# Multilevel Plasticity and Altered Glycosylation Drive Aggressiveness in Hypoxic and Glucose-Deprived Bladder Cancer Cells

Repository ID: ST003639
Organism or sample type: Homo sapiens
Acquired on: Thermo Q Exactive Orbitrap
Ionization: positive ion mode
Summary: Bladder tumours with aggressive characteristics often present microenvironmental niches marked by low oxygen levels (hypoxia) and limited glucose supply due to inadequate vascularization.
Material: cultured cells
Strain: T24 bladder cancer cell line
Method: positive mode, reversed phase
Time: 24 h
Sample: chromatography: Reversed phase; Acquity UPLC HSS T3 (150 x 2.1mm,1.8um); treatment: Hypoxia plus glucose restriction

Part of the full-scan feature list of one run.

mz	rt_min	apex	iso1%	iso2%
162.949	15.70	2.6e5	-	-
161.050	15.70	2.2e5	-	-
224.956	15.70	2.1e5	-	-
279.927	15.70	1.5e5	-	-
183.986	15.70	1.3e5	-	-
187.999	15.70	1.3e5	-	-
90.007	15.70	1.3e5	-	-
84.012	15.70	1.1e5	-	-
126.972	15.70	9.4e4	-	-
217.990	15.70	9.4e4	-	-
83.039	15.70	9.3e4	-	-
224.012	15.70	9.0e4	-	-
195.994	15.72	2.3e5	-	-
174.034	15.72	1.0e5	-	-
174.071	15.72	8.4e4	-	-
108.001	15.72	8.2e4	-	-
110.016	15.72	7.4e4	-	-
171.035	15.74	2.8e5	-	-
307.922	15.74	2.6e5	-	-
180.027	15.74	2.2e5	-	-
202.102	15.74	1.8e5	-	-
120.030	15.74	1.8e5	-	-
155.000	15.74	1.8e5	-	-
223.988	15.74	1.6e5	-	-
154.984	15.74	1.5e5	-	-
120.019	15.74	1.4e5	-	-
158.039	15.74	1.3e5	-	-
102.019	15.74	1.3e5	-	-
216.081	15.74	1.2e5	-	-
165.973	15.74	1.2e5	-	-
331.896	15.74	1.1e5	-	-
110.026	15.74	1.1e5	-	-
154.985	15.74	1.1e5	-	-
255.044	15.74	1.0e5	-	-
186.486	15.74	1.0e5	-	-
240.048	15.74	9.7e4	-	-
183.000	15.74	9.0e4	-	-
129.024	15.74	8.4e4	-	-
102.009	15.74	7.9e4	-	-
206.917	15.74	7.4e4	-	-
83.061	15.76	2.0e5	-	-
109.990	15.76	1.4e5	-	-
102.040	15.76	1.3e5	-	-
199.029	15.76	1.3e5	-	-
174.978	15.76	1.2e5	-	-
162.034	15.76	9.8e4	-	-
113.957	15.78	3.3e5	-	-
328.915	15.78	3.0e5	-	-
143.045	15.78	3.0e5	-	-
190.944	15.78	2.6e5	-	-
143.044	15.78	2.4e5	-	-
297.925	15.78	2.2e5	-	-
120.016	15.78	1.8e5	-	-
154.997	15.78	1.6e5	-	-
347.868	15.78	1.2e5	-	-
120.028	15.78	1.2e5	-	-
325.920	15.78	1.1e5	-	-
160.055	15.78	9.6e4	-	-
175.054	15.78	9.5e4	-	-
98.517	15.78	9.4e4	-	-
228.117	15.78	8.6e4	-	-
121.027	15.80	3.1e5	-	-
245.948	15.80	1.8e5	-	-
221.017	15.80	1.7e5	-	-
143.087	15.80	1.6e5	-	-
174.953	15.80	1.5e5	-	-
237.027	15.80	1.5e5	-	-
120.028	15.80	1.3e5	-	-
122.028	15.80	1.2e5	-	-
119.040	15.80	7.5e4	-	-
120.032	15.82	1.7e5	-	-
170.985	15.82	1.7e5	-	-
120.018	15.82	1.1e5	-	-
177.147	15.82	1.0e5	-	-
205.195	15.82	7.5e4	-	-
184.003	15.85	2.1e5	-	-
157.011	15.85	1.3e5	-	-
176.032	15.85	1.2e5	-	-
98.487	15.85	7.7e4	-	-
339.138	15.87	1.1e5	-	-
113.996	15.89	2.3e5	-	-
153.011	15.89	1.8e5	-	-
188.472	15.89	1.2e5	-	-
238.434	15.89	1.1e5	-	-
74.033	15.89	8.9e4	-	-
177.164	15.89	8.2e4	-	-
200.087	15.89	7.4e4	-	-
204.138	15.89	6.6e4	-	-
155.003	15.91	3.3e5	-	-
113.931	15.91	2.6e5	-	-
113.961	15.91	2.2e5	-	-
127.967	15.91	1.7e5	-	-
265.966	15.91	1.4e5	-	-
236.951	15.91	1.3e5	-	-
237.971	15.91	1.1e5	-	-
237.935	15.91	1.0e5	-	-
132.004	15.91	9.3e4	-	-
83.015	15.91	8.4e4	-	-
147.971	15.93	2.5e5	-	-
113.960	15.93	2.3e5	-	-
